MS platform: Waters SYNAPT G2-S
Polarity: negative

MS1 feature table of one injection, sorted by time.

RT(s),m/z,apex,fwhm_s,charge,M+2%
794,136.863,6.2e2,48,-,-
794,710.753,5.9e2,61,-,-
794,418.882,5.6e2,45,-,-
794,307.196,5.3e2,53,-,-
794,283.112,5.1e2,37,-,-
794,780.737,5.0e2,81,-,-
794,239.067,4.3e2,104,-,-
794,232.979,3.6e2,12,-,-
794,328.184,2.9e2,32,-,-
798,804.741,1.8e3,21,-,-
798,790.767,1.4e3,17,-,-
798,486.870,1.2e3,25,-,-
798,196.947,1.1e3,61,-,-
798,762.768,1.1e3,17,-,-
798,841.784,1.0e3,25,-,-
798,280.908,9.2e2,97,-,-
798,668.767,8.5e2,64,-,-
798,570.831,8.0e2,17,-,-
798,390.880,7.0e2,28,-,-
798,848.767,7.0e2,21,-,-
798,322.894,7.0e2,45,-,-
798,654.794,6.1e2,45,-,-
798,832.755,6.0e2,17,-,-
798,474.840,5.2e2,89,-,-
798,794.711,5.0e2,21,-,-
798,283.110,4.5e2,44,-,-
798,350.894,4.3e2,36,-,-
798,104.954,3.7e2,36,-,-
798,439.275,3.4e2,28,-,-
798,529.147,2.7e2,49,-,-
798,728.724,2.2e2,52,-,-
803,551.047,1.6e3,15,-,-
803,458.868,1.3e3,17,-,-
803,470.896,9.2e2,25,-,-
803,555.044,5.4e2,29,-,-
803,353.033,3.5e2,29,-,-
806,114.989,1.4e3,17,-,-
806,674.324,3.7e2,20,-,-
806,111.009,3.6e2,93,-,-
810,433.234,2.0e3,15,-,-
810,242.943,1.5e3,12,-,-
810,344.153,1.5e3,15,-,-
810,437.220,1.3e3,24,-,-
810,310.870,9.6e2,17,-,-
810,102.949,7.1e2,17,-,-
810,191.019,6.3e2,29,-,-
810,464.824,3.2e2,32,-,-
815,152.895,2.3e3,53,-,-
815,194.905,1.3e3,32,-,-
815,378.010,8.8e2,17,-,-
815,150.916,8.8e2,36,-,-
815,541.028,8.0e2,20,-,-
815,129.976,4.8e2,52,-,-
815,324.862,3.9e2,28,-,-
815,285.942,3.6e2,33,-,-
815,182.908,3.3e2,68,-,-
818,200.986,1.7e3,21,-,-
818,117.929,1.7e3,16,-,-
818,214.966,1.5e3,21,-,-
818,224.002,1.3e3,16,-,-
818,280.974,9.4e2,16,-,-
818,215.002,9.4e2,25,-,-
818,254.959,9.0e2,32,-,-
818,280.838,8.7e2,21,-,-
818,149.994,8.1e2,20,-,-
818,213.977,6.4e2,20,-,-
818,163.888,5.9e2,21,-,-
818,114.934,5.8e2,25,-,-
818,230.997,5.8e2,25,-,-
818,296.618,5.0e2,16,-,-
818,272.830,4.9e2,20,-,-
818,326.845,4.8e2,53,-,-
818,289.974,4.8e2,29,-,-
818,336.032,4.7e2,20,-,-
818,166.926,4.2e2,40,-,-
818,151.899,1.5e2,36,-,-
823,168.990,1.5e3,21,-,-
823,184.877,1.4e3,20,-,-
823,321.043,1.4e3,25,-,-
823,186.856,1.4e3,20,-,-
823,164.928,1.3e3,25,-,-
823,176.900,1.1e3,16,-,-
823,188.855,1.1e3,16,-,-
823,244.888,9.9e2,16,-,-
823,238.871,8.8e2,20,-,-
823,173.997,6.7e2,21,-,-
823,154.897,6.7e2,28,-,-
823,237.888,4.4e2,23,-,-
823,246.885,4.1e2,33,-,-
826,200.996,1.9e3,16,2,-
826,320.036,1.4e3,28,-,-
826,207.994,1.4e3,28,-,-
826,160.018,9.5e2,23,-,-
826,199.007,6.5e2,25,-,-
826,166.000,5.7e2,16,-,-
826,215.992,5.6e2,20,-,-
826,205.979,5.6e2,25,-,-
826,684.095,5.3e2,20,-,-
826,631.183,4.9e2,20,-,-
826,172.886,2.8e2,40,-,-
